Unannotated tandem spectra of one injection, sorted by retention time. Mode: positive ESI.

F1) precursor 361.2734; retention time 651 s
peak_list <- data.frame(mz = c(361.273, 355.222, 268.304, 198.128, 141.125, 98.977, 109.105, 123.117, 299.261, 135.117, 107.086, 155.108, 147.116, 322.267, 285.029, 106.081, 300.263, 95.083, 171.127, 355.122, 281.250, 154.087),
  intensity = c(100, 19, 18, 17, 16, 14, 13, 12, 10, 9, 9, 9, 9, 9, 9, 8, 8, 8, 8, 8, 8, 7))

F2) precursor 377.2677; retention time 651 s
peak_list <- data.frame(mz = c(377.268, 135.048, 374.233, 157.101, 355.220, 159.122, 149.133, 373.230, 362.303, 98.973, 135.124, 160.120, 96.085, 360.351, 124.120, 145.106, 189.166, 320.212, 126.096, 163.140, 360.315, 241.061),
  intensity = c(100, 28, 21, 20, 18, 16, 16, 14, 14, 13, 13, 13, 12, 12, 12, 12, 12, 12, 12, 12, 11, 11))

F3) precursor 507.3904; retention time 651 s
peak_list <- data.frame(mz = c(355.215, 198.129, 373.226, 358.261, 337.205, 189.121, 358.760, 98.975, 155.012, 374.235, 104.109, 321.281, 377.238, 356.218, 359.274, 121.101, 339.291, 277.225, 147.119, 196.121, 177.131, 359.773),
  intensity = c(100, 70, 60, 52, 39, 37, 36, 20, 19, 18, 15, 13, 13, 12, 12, 11, 11, 11, 10, 10, 10, 9))

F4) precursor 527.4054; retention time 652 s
peak_list <- data.frame(mz = c(198.129, 358.264, 189.122, 377.238, 358.769, 98.975, 359.271, 207.135, 133.087, 177.113, 327.207, 199.131, 335.227, 198.097, 328.200, 159.112, 180.115, 95.084, 168.117, 142.026, 359.225, 359.766),
  intensity = c(100, 75, 45, 42, 35, 32, 30, 18, 17, 14, 14, 13, 10, 9, 8, 8, 8, 7, 7, 6, 6, 6))

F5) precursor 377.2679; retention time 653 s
peak_list <- data.frame(mz = c(377.267, 121.102, 362.308, 330.281, 157.103, 159.114, 151.152, 109.104, 162.098, 227.065, 278.184, 353.761, 321.187, 334.307, 98.061, 153.020, 259.214, 251.224, 168.118, 128.129, 236.121, 103.023),
  intensity = c(100, 25, 23, 14, 14, 13, 13, 12, 12, 11, 11, 11, 11, 11, 11, 11, 11, 10, 10, 10, 10, 10))

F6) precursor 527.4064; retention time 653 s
peak_list <- data.frame(mz = c(198.127, 358.262, 189.122, 358.765, 207.133, 98.977, 377.237, 199.132, 177.118, 359.764, 359.268, 525.337, 378.244, 250.110, 335.228, 142.027, 327.202, 139.112, 137.132, 360.258, 200.126, 149.134),
  intensity = c(100, 76, 56, 28, 21, 19, 14, 12, 12, 11, 10, 10, 9, 8, 8, 7, 7, 6, 6, 6, 6, 6))

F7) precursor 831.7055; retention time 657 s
peak_list <- data.frame(mz = c(831.707, 829.690, 531.375, 345.258, 533.278, 491.248, 325.236, 377.235, 829.811, 358.772, 533.375, 361.268, 476.284, 321.283, 378.263, 398.228, 358.263, 322.246, 497.354, 343.237, 337.206),
  intensity = c(100, 40, 4, 4, 4, 3, 2, 2, 2, 2, 1, 1, 1, 1, 1, 1, 1, 1, 1, 1, 1))

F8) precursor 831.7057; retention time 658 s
peak_list <- data.frame(mz = c(831.706, 829.692, 321.240, 164.011, 358.259, 533.286, 377.237, 120.967, 535.348, 358.763, 321.301, 355.220, 533.372, 423.270, 491.225, 337.207, 121.106, 380.287, 531.367, 534.343, 362.281, 393.198),
  intensity = c(100, 49, 7, 4, 3, 3, 2, 2, 2, 2, 2, 2, 2, 2, 2, 2, 2, 2, 2, 2, 1, 1))

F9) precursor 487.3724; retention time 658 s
peak_list <- data.frame(mz = c(355.214, 337.205, 373.229, 485.362, 356.217, 208.095, 141.127, 166.091, 321.272, 97.104, 209.072, 338.211, 204.095, 327.341, 198.124, 339.218, 484.347, 107.094, 135.042, 129.917, 184.113, 113.063),
  intensity = c(100, 40, 33, 31, 28, 18, 17, 13, 12, 12, 10, 9, 9, 9, 9, 9, 8, 8, 7, 7, 7, 7))

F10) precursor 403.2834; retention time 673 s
peak_list <- data.frame(mz = c(151.077, 403.281, 191.108, 152.080, 303.182, 205.120, 401.265, 267.162, 123.084, 285.178, 315.225, 177.092, 189.120, 159.116, 343.266, 176.092, 147.038, 133.113, 297.209, 171.144, 253.131, 376.328),
  intensity = c(100, 65, 16, 14, 14, 12, 8, 8, 8, 7, 7, 6, 6, 5, 5, 5, 5, 5, 5, 5, 5, 5))

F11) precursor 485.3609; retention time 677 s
peak_list <- data.frame(mz = c(485.363, 165.086, 483.398, 193.122, 321.278, 250.918, 313.282, 439.253, 195.134, 198.133, 439.303, 166.097, 323.199, 199.077, 218.157, 298.006, 148.013, 205.090, 483.327, 180.111, 185.071, 175.082),
  intensity = c(100, 8, 8, 6, 6, 5, 5, 5, 5, 5, 5, 5, 5, 5, 5, 5, 5, 5, 5, 5, 5, 4))

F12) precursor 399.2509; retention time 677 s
peak_list <- data.frame(mz = c(283.144, 253.132, 399.251, 185.014, 105.069, 339.292, 230.136, 209.105, 136.125, 191.000, 244.129, 97.069, 223.132, 107.099, 234.213, 109.063, 189.101, 266.136, 121.112, 161.070, 265.128, 218.133),
  intensity = c(100, 95, 93, 76, 63, 60, 53, 48, 35, 33, 31, 31, 30, 29, 29, 28, 28, 28, 27, 27, 27, 27))

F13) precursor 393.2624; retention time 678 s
peak_list <- data.frame(mz = c(393.260, 109.105, 333.235, 284.200, 159.117, 131.090, 233.222, 197.991, 391.241, 303.180, 251.230, 95.101, 277.183, 346.252, 132.106, 184.996, 150.095, 119.100, 334.710, 219.035, 391.325, 130.080),
  intensity = c(100, 19, 16, 15, 13, 12, 11, 10, 10, 10, 8, 8, 8, 8, 8, 8, 8, 7, 7, 7, 7, 7))

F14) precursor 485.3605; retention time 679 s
peak_list <- data.frame(mz = c(485.360, 205.127, 483.334, 109.100, 482.417, 191.140, 163.146, 317.173, 155.009, 162.092, 149.132, 315.229, 421.265, 218.946, 124.135, 144.081, 318.254, 117.022, 172.009, 270.107, 429.306, 72.963),
  intensity = c(100, 15, 13, 13, 12, 11, 11, 10, 10, 10, 9, 9, 9, 9, 8, 8, 8, 7, 7, 7, 7, 7))

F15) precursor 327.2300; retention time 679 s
peak_list <- data.frame(mz = c(327.230, 109.102, 325.220, 187.108, 118.971, 285.175, 99.079, 135.088, 310.227, 252.827, 147.120, 188.115, 291.131, 217.030, 317.172, 110.103, 185.131, 153.130, 171.045, 207.208, 212.865, 93.072),
  intensity = c(100, 14, 12, 12, 11, 11, 11, 10, 10, 9, 9, 9, 9, 9, 9, 9, 9, 8, 8, 8, 8, 8))

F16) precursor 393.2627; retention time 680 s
peak_list <- data.frame(mz = c(393.262, 333.241, 145.101, 251.191, 304.187, 267.164, 105.073, 109.101, 233.229, 211.144, 95.088, 173.064, 303.180, 252.097, 110.109, 128.111, 153.059, 167.040, 135.048, 112.121, 113.063, 160.148),
  intensity = c(100, 18, 14, 13, 12, 11, 10, 10, 10, 9, 9, 9, 9, 9, 9, 9, 9, 8, 8, 7, 7, 7))

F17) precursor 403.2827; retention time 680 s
peak_list <- data.frame(mz = c(403.283, 151.077, 401.267, 303.187, 401.325, 178.083, 113.061, 123.081, 319.124, 191.106, 279.219, 196.018, 135.926, 253.143, 205.124, 137.056, 271.218, 285.173, 346.219, 58.084, 135.088, 161.022),
  intensity = c(100, 86, 86, 14, 14, 13, 12, 11, 10, 9, 9, 9, 9, 9, 8, 8, 8, 8, 8, 8, 8, 8))

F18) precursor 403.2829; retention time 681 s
peak_list <- data.frame(mz = c(403.283, 151.076, 401.264, 191.108, 135.117, 109.104, 133.932, 340.212, 205.121, 303.189, 152.079, 165.098, 169.049, 285.178, 180.877, 215.177, 156.981, 130.089, 107.052, 165.134, 252.116, 213.161),
  intensity = c(100, 67, 36, 23, 10, 8, 8, 7, 7, 7, 7, 7, 7, 7, 7, 7, 6, 6, 6, 6, 6, 5))

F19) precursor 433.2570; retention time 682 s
peak_list <- data.frame(mz = c(433.257, 201.128, 151.076, 373.234, 257.188, 169.024, 274.143, 114.104, 140.925, 259.133, 371.722, 160.100, 191.108, 124.075, 375.168, 177.104, 187.105, 188.085, 111.117, 222.072, 173.917, 214.059),
  intensity = c(100, 47, 46, 34, 19, 19, 15, 15, 15, 14, 14, 13, 13, 13, 13, 13, 13, 13, 12, 12, 12, 12))

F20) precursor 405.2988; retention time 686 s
peak_list <- data.frame(mz = c(403.280, 405.295, 403.351, 169.024, 97.100, 345.228, 285.136, 326.826, 151.073, 199.002, 140.989, 137.042, 115.967, 213.011, 251.044, 344.174, 113.000, 196.135, 135.114, 180.025, 138.126, 149.130),
  intensity = c(100, 60, 16, 14, 12, 12, 12, 12, 11, 11, 11, 10, 10, 10, 10, 10, 10, 10, 10, 10, 10, 10))

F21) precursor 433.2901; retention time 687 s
peak_list <- data.frame(mz = c(433.293, 151.077, 373.276, 121.103, 135.044, 173.137, 373.232, 119.049, 265.310, 266.250, 172.087, 127.076, 307.329, 152.092, 165.973, 360.688, 111.077, 125.023, 201.125, 216.100, 211.118, 124.073),
  intensity = c(100, 18, 16, 15, 11, 10, 9, 9, 7, 7, 7, 6, 6, 6, 6, 6, 6, 6, 6, 6, 6, 6))

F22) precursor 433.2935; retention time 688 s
peak_list <- data.frame(mz = c(433.293, 201.127, 220.931, 257.194, 373.240, 169.050, 179.133, 163.150, 391.266, 151.078, 108.056, 135.076, 107.087, 304.232, 136.085, 235.081, 213.017, 169.114, 214.167, 286.006, 177.096, 317.181),
  intensity = c(100, 13, 13, 10, 9, 8, 8, 8, 7, 7, 7, 7, 7, 7, 7, 7, 6, 6, 6, 6, 6, 6))

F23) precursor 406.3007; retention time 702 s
peak_list <- data.frame(mz = c(406.297, 252.127, 289.150, 243.122, 205.002, 253.122, 211.025, 221.044, 250.138, 202.101, 96.090, 199.976, 247.238, 166.078, 229.124, 404.286, 317.200, 163.013, 241.125, 379.256, 146.968, 191.005),
  intensity = c(100, 53, 43, 43, 42, 40, 31, 31, 26, 24, 24, 24, 24, 23, 23, 23, 23, 23, 23, 23, 23, 23))

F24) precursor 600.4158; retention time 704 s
peak_list <- data.frame(mz = c(165.092, 221.154, 145.102, 121.102, 520.355, 352.242, 173.131, 133.106, 131.087, 119.088, 157.102, 197.131, 299.204, 143.089, 159.119, 135.079, 139.111, 159.083, 175.146, 149.097, 210.134, 161.132),
  intensity = c(100, 90, 81, 67, 67, 66, 65, 60, 54, 53, 53, 51, 49, 48, 48, 47, 45, 43, 43, 42, 42, 41))

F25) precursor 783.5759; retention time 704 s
peak_list <- data.frame(mz = c(401.268, 405.299, 402.270, 403.272, 406.301),
  intensity = c(100, 47, 35, 6, 6))

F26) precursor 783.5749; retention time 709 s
peak_list <- data.frame(mz = c(401.267, 402.271, 405.299, 403.273, 406.301),
  intensity = c(100, 36, 23, 6, 4))

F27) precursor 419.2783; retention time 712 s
peak_list <- data.frame(mz = c(419.277, 252.126, 359.262, 165.090, 146.982, 185.104, 337.212, 93.073, 197.060, 167.143, 189.035, 319.199, 375.268, 107.096, 174.995, 269.086, 304.235, 203.177, 231.130, 95.086, 166.095, 169.875),
  intensity = c(100, 31, 11, 10, 10, 8, 7, 7, 7, 7, 7, 7, 7, 7, 7, 7, 7, 7, 7, 7, 7, 7))

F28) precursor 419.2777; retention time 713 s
peak_list <- data.frame(mz = c(419.277, 95.087, 252.127, 121.102, 155.034, 359.256, 219.117, 220.062, 220.169, 148.972, 173.118, 379.286, 241.126, 165.089, 233.225, 256.056, 343.207, 110.103, 144.965, 149.096, 142.074, 191.115),
  intensity = c(100, 26, 25, 20, 18, 18, 16, 16, 16, 15, 15, 14, 13, 13, 13, 13, 13, 12, 12, 12, 12, 12))

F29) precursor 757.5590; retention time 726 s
peak_list <- data.frame(mz = c(403.284, 377.268, 404.287, 378.271, 405.288),
  intensity = c(100, 80, 22, 18, 4))

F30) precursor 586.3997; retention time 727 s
peak_list <- data.frame(mz = c(277.252, 295.263, 113.059, 437.218, 278.256, 303.270, 296.267, 183.034, 439.213, 321.278, 181.053, 209.083, 339.107, 183.008, 396.248, 412.213, 197.026, 195.072, 197.049, 335.188, 169.015, 237.114),
  intensity = c(100, 85, 58, 49, 34, 32, 30, 28, 27, 25, 25, 24, 22, 21, 21, 21, 19, 19, 19, 18, 18, 17))

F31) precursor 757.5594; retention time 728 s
peak_list <- data.frame(mz = c(403.283, 377.267, 404.286, 378.269, 405.288),
  intensity = c(100, 85, 24, 19, 5))

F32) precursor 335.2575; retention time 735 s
peak_list <- data.frame(mz = c(335.256, 277.252, 149.024, 131.000, 95.052, 183.029, 189.011, 199.029, 174.989, 171.001, 155.005, 203.026, 239.055, 111.081, 132.135, 203.063, 124.075, 243.038, 123.079, 143.002, 153.001, 112.994),
  intensity = c(100, 24, 21, 16, 15, 15, 14, 13, 13, 12, 11, 10, 10, 8, 8, 8, 8, 8, 8, 8, 8, 8))

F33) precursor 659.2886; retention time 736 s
peak_list <- data.frame(mz = c(659.289, 301.140, 381.297, 639.302, 583.248, 391.159, 526.190, 335.256, 581.237, 584.254, 638.301, 382.316, 467.373, 204.081, 277.250, 582.249, 188.102, 250.047, 397.328, 408.231, 187.157, 400.302),
  intensity = c(100, 5, 4, 4, 3, 3, 3, 3, 2, 2, 2, 2, 2, 2, 2, 2, 2, 2, 2, 2, 2, 2))

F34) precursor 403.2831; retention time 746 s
peak_list <- data.frame(mz = c(403.282, 137.060, 177.091, 113.060, 163.077, 138.065, 120.081, 151.076, 191.107, 149.096, 125.022, 166.089, 192.113, 164.080, 401.299, 121.064, 219.036, 139.068, 111.122, 321.276, 313.205, 152.155),
  intensity = c(100, 96, 26, 15, 15, 9, 7, 6, 6, 6, 5, 5, 4, 4, 4, 4, 4, 4, 4, 4, 3, 3))

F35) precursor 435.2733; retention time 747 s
peak_list <- data.frame(mz = c(435.272, 313.168, 173.011, 375.251, 331.179, 137.060, 349.192, 185.009, 158.996, 367.198, 174.990, 189.006, 314.166, 199.003, 190.010, 177.091, 181.049, 169.028, 209.086, 112.999, 137.925, 376.256),
  intensity = c(100, 66, 64, 61, 48, 45, 44, 40, 38, 36, 33, 33, 28, 27, 27, 26, 26, 24, 22, 22, 22, 22))

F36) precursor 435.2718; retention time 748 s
peak_list <- data.frame(mz = c(435.270, 113.003, 313.165, 331.178, 185.011, 199.026, 333.175, 153.055, 152.997, 170.997, 375.255, 379.279, 173.010, 209.082, 95.086, 213.015, 351.185, 199.002, 433.294, 137.136, 189.008, 131.027),
  intensity = c(100, 49, 45, 42, 34, 33, 30, 30, 29, 29, 29, 27, 27, 27, 26, 26, 25, 25, 24, 24, 24, 23))

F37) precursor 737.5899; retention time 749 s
peak_list <- data.frame(mz = c(379.283, 380.286, 381.296),
  intensity = c(100, 25, 14))

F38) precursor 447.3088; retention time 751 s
peak_list <- data.frame(mz = c(447.307, 165.090, 149.096, 387.286, 151.079, 177.094, 388.280, 135.117, 203.179, 203.108, 189.126, 152.082, 166.097, 201.125, 175.108, 191.106, 305.282, 231.136, 149.130, 428.076, 445.274, 119.085),
  intensity = c(100, 22, 15, 10, 9, 7, 7, 7, 6, 6, 6, 6, 6, 5, 5, 5, 5, 4, 4, 4, 4, 4))

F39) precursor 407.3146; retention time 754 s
peak_list <- data.frame(mz = c(407.313, 405.298, 93.069, 173.095, 148.124, 360.341, 157.103, 250.173, 349.228, 327.231, 193.168, 135.116, 169.027, 105.073, 113.000, 264.270, 347.282, 347.168, 133.105, 333.206, 121.102, 176.984),
  intensity = c(100, 78, 13, 12, 12, 12, 11, 11, 11, 10, 10, 9, 9, 9, 9, 9, 9, 8, 8, 8, 8, 8))

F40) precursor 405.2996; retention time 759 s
peak_list <- data.frame(mz = c(405.297, 403.282, 125.025, 323.293, 109.103, 360.326, 133.102, 135.112, 137.059, 147.116, 121.098, 163.111, 229.211, 268.082, 235.099, 287.847, 236.264, 354.302, 125.138, 287.274, 333.300, 150.139),
  intensity = c(100, 3, 3, 3, 2, 2, 2, 2, 2, 2, 2, 1, 1, 1, 1, 1, 1, 1, 1, 1, 1, 1))

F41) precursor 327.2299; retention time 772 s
peak_list <- data.frame(mz = c(327.231, 238.874, 261.899, 192.874, 251.911, 235.893, 126.973, 91.059, 236.103, 258.903, 325.222, 107.065, 165.088, 166.106, 238.040, 201.122, 97.067, 121.104, 131.089, 161.095, 212.121, 241.870),
  intensity = c(100, 18, 18, 16, 15, 14, 14, 13, 13, 13, 12, 12, 12, 12, 12, 11, 11, 11, 11, 11, 11, 11))

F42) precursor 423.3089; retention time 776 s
peak_list <- data.frame(mz = c(423.308, 181.052, 171.001, 225.041, 109.101, 211.026, 215.025, 203.022, 185.007, 142.995, 195.066, 421.299, 154.015, 285.252, 155.020, 121.101, 152.995, 213.044, 293.172, 201.029, 116.984, 90.926),
  intensity = c(100, 33, 30, 29, 20, 20, 19, 18, 17, 16, 16, 16, 16, 15, 15, 14, 14, 13, 13, 13, 13, 12))

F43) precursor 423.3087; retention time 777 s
peak_list <- data.frame(mz = c(423.309, 229.041, 153.024, 257.230, 363.291, 173.013, 144.078, 142.022, 95.086, 185.011, 140.992, 215.020, 159.117, 169.033, 209.082, 109.100, 187.152, 135.120, 207.065, 213.049, 119.086, 203.179),
  intensity = c(100, 30, 20, 20, 20, 20, 19, 19, 18, 18, 18, 17, 17, 17, 17, 17, 17, 16, 16, 16, 16, 16))

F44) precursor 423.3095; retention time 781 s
peak_list <- data.frame(mz = c(423.309, 363.285, 421.300, 183.032, 140.999, 155.012, 195.067, 149.131, 159.014, 135.119, 157.018, 207.045, 169.033, 145.015, 197.073, 231.029, 143.018, 189.006, 203.027, 98.979, 175.147, 161.977),
  intensity = c(100, 11, 11, 10, 10, 8, 7, 6, 6, 6, 6, 6, 5, 5, 5, 5, 5, 4, 4, 4, 4, 4))

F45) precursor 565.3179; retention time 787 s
peak_list <- data.frame(mz = c(565.318, 537.322, 437.269, 538.327, 463.254, 550.295, 438.276, 165.092, 549.286, 436.263, 536.282, 563.546, 435.253, 551.294, 145.088, 203.146, 509.292, 521.256, 464.256, 175.151, 235.143, 423.298),
  intensity = c(100, 34, 17, 16, 10, 8, 7, 7, 7, 6, 6, 5, 5, 5, 5, 4, 4, 4, 4, 3, 3, 3))

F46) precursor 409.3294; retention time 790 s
peak_list <- data.frame(mz = c(409.332, 190.999, 177.161, 107.088, 159.115, 54.998, 243.056, 135.124, 232.127, 123.046, 95.072, 150.971, 255.226, 121.102, 293.163, 271.167, 113.006, 331.296, 391.261, 165.085, 100.975, 109.099),
  intensity = c(100, 16, 16, 16, 14, 14, 13, 13, 12, 12, 12, 12, 12, 11, 11, 11, 11, 11, 11, 10, 10, 10))

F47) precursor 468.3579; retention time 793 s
peak_list <- data.frame(mz = c(468.357, 186.066, 160.076, 305.281, 211.063, 466.387, 177.099, 398.235, 343.194, 187.072, 204.074, 151.005, 187.036, 190.997, 345.195, 466.491, 166.097, 186.117, 178.981, 465.370, 377.068, 186.858),
  intensity = c(100, 27, 16, 13, 5, 5, 4, 4, 4, 4, 4, 3, 3, 3, 3, 3, 3, 3, 3, 3, 3, 3))

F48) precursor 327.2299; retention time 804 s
peak_list <- data.frame(mz = c(327.230, 284.298, 325.218, 115.967, 186.228, 243.881, 207.125, 109.098, 245.887, 261.904, 233.898, 313.386, 138.098, 199.049, 285.275, 207.182, 256.258, 318.754, 222.864, 249.215, 153.000, 95.091),
  intensity = c(100, 41, 22, 18, 16, 15, 15, 14, 13, 13, 12, 11, 11, 11, 11, 11, 10, 10, 10, 10, 10, 10))

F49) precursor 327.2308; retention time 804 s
peak_list <- data.frame(mz = c(327.231, 284.296, 285.284, 228.893, 139.995, 220.870, 177.163, 258.884, 325.214, 230.885, 145.137, 111.115, 238.881, 232.870, 270.277, 131.088, 189.051, 213.185, 284.197, 306.089, 84.025, 102.089),
  intensity = c(100, 32, 30, 17, 16, 15, 14, 14, 13, 13, 13, 12, 12, 11, 11, 10, 10, 10, 10, 10, 10, 10))

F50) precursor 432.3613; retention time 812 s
peak_list <- data.frame(mz = c(191.107, 151.076, 164.083, 192.110, 177.091, 189.091, 135.080, 165.090, 152.081, 295.299, 360.323, 163.077, 150.069, 109.104, 190.095, 189.127, 203.108, 153.088, 163.116, 97.104, 205.122, 145.104),
  intensity = c(100, 62, 46, 20, 19, 19, 14, 12, 11, 10, 10, 8, 8, 8, 8, 6, 6, 5, 5, 5, 5, 5))

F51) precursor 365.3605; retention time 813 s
peak_list <- data.frame(mz = c(365.360, 266.246, 291.270, 109.100, 363.346, 95.089, 224.199, 280.264, 252.232, 128.107, 184.169, 280.294, 137.130, 135.119, 327.227, 97.104, 292.281, 322.307, 170.160, 111.118, 239.223, 123.116),
  intensity = c(100, 29, 27, 26, 23, 22, 20, 18, 15, 15, 15, 14, 14, 13, 13, 13, 13, 12, 12, 12, 11, 10))

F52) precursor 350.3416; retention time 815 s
peak_list <- data.frame(mz = c(350.342, 348.325, 112.076, 140.106, 154.122, 168.136, 266.248, 182.154, 308.291, 273.252, 194.157, 238.216, 293.212, 196.170, 280.263, 113.080, 303.238, 141.109, 155.124, 82.986, 147.129, 151.115),
  intensity = c(100, 14, 14, 12, 7, 7, 5, 4, 4, 4, 4, 4, 3, 3, 3, 3, 3, 3, 3, 3, 3, 3))

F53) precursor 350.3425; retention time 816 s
peak_list <- data.frame(mz = c(350.342, 112.078, 168.138, 154.123, 182.152, 238.214, 196.172, 348.326, 210.188, 140.107, 294.277, 224.204, 266.251, 170.155, 156.140, 332.941, 179.145, 109.104, 135.114, 162.057, 97.103, 169.176),
  intensity = c(100, 17, 8, 6, 3, 3, 3, 3, 3, 2, 2, 2, 2, 1, 1, 1, 1, 1, 1, 1, 1, 1))

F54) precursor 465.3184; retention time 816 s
peak_list <- data.frame(mz = c(465.318, 405.294, 151.078, 177.091, 445.364, 160.047, 173.008, 359.219, 232.176, 285.817, 264.285, 377.404, 170.993, 191.151, 124.119, 405.375, 143.014, 163.150, 191.178, 212.144, 160.019, 214.140),
  intensity = c(100, 34, 24, 17, 15, 14, 14, 13, 13, 13, 12, 12, 12, 12, 12, 12, 11, 11, 11, 11, 11, 11))

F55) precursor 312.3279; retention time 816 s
peak_list <- data.frame(mz = c(312.325, 271.261, 103.077, 310.316, 135.118, 130.131, 237.167, 272.271, 172.173, 190.997, 147.110, 149.108, 222.128, 227.058, 147.079, 155.047, 176.984, 277.100, 156.974, 157.994, 171.121, 172.009),
  intensity = c(100, 18, 16, 14, 12, 11, 11, 11, 11, 11, 10, 10, 10, 10, 10, 9, 9, 9, 9, 9, 9, 9))

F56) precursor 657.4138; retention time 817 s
peak_list <- data.frame(mz = c(657.410, 133.089, 219.008, 357.276, 418.133, 459.699, 187.038, 135.122, 349.188, 213.161, 105.038, 146.099, 253.108, 91.051, 98.976, 418.304, 638.231, 276.132, 391.123, 144.076, 378.092, 405.131),
  intensity = c(100, 19, 18, 18, 16, 14, 14, 12, 12, 12, 12, 12, 12, 11, 11, 11, 11, 11, 11, 11, 11, 11))

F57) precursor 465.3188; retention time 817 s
peak_list <- data.frame(mz = c(465.317, 406.298, 191.144, 417.383, 139.074, 405.301, 124.993, 111.096, 153.056, 215.189, 99.045, 257.099, 279.192, 123.114, 154.135, 159.129, 247.232, 249.177, 127.075, 127.111, 135.120, 142.988),
  intensity = c(100, 27, 25, 25, 25, 21, 20, 20, 19, 18, 16, 16, 16, 15, 15, 15, 15, 15, 14, 14, 14, 14))

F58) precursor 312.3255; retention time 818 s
peak_list <- data.frame(mz = c(312.328, 116.111, 176.992, 109.106, 310.308, 271.176, 98.988, 145.056, 227.151, 142.124, 199.097, 234.118, 128.983, 243.220, 231.135, 181.099, 265.984, 293.125, 246.096, 306.176, 249.221, 156.091),
  intensity = c(100, 17, 14, 12, 12, 11, 11, 11, 10, 10, 10, 10, 10, 10, 10, 10, 10, 10, 9, 9, 9, 9))

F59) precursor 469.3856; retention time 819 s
peak_list <- data.frame(mz = c(469.386, 466.533, 467.336, 212.016, 195.064, 305.699, 267.103, 231.171, 467.256, 62.042, 216.102, 191.189, 466.373, 133.025, 120.109, 208.204, 337.026, 335.273, 351.289, 174.993, 252.258, 355.309),
  intensity = c(100, 8, 6, 4, 4, 4, 4, 4, 4, 4, 4, 4, 4, 4, 3, 3, 3, 3, 3, 3, 3, 3))

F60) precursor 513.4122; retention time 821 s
peak_list <- data.frame(mz = c(513.412, 510.505, 475.322, 109.098, 375.287, 283.272, 373.233, 249.180, 307.202, 339.289, 113.042, 157.098, 470.374, 285.169, 511.367, 166.139, 296.193, 261.217, 414.337, 211.227, 213.167, 231.132),
  intensity = c(100, 6, 4, 4, 4, 3, 3, 3, 3, 3, 3, 3, 3, 3, 3, 3, 3, 3, 3, 3, 3, 3))

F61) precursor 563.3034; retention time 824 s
peak_list <- data.frame(mz = c(563.303, 535.302, 447.220, 435.253, 461.233, 462.244, 534.261, 536.286, 507.273, 433.203, 517.264, 436.255, 537.318, 434.250, 448.225, 463.239, 509.297, 561.411, 437.266, 537.279, 520.279, 143.080),
  intensity = c(100, 11, 6, 6, 5, 3, 3, 3, 3, 3, 2, 2, 2, 2, 1, 1, 1, 1, 1, 1, 1, 1))

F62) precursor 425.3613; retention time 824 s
peak_list <- data.frame(mz = c(425.359, 121.102, 411.369, 116.986, 171.118, 355.272, 359.204, 227.055, 156.975, 157.098, 119.087, 198.998, 383.191, 226.125, 137.093, 233.085, 150.134, 98.967, 116.972, 174.998, 189.090, 197.130),
  intensity = c(100, 17, 12, 9, 9, 9, 9, 8, 8, 8, 7, 6, 6, 6, 6, 6, 6, 6, 6, 6, 6, 6))

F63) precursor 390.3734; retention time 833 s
peak_list <- data.frame(mz = c(390.373, 149.026, 98.062, 142.123, 154.124, 135.121, 306.275, 340.158, 273.223, 158.107, 216.147, 292.264, 170.155, 343.196, 153.091, 219.205, 326.836, 375.985, 133.100, 114.129, 131.086, 188.123),
  intensity = c(100, 13, 12, 10, 10, 8, 8, 8, 7, 6, 6, 6, 6, 6, 6, 6, 6, 6, 6, 6, 6, 6))

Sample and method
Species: Homo sapiens
Mass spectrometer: maXis
Study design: MS/MS data were collected from human stool samples in a time course study.
Method: maXis instrument, MS/MS
Material: stool
Study: Human Stool Study from Human Stool
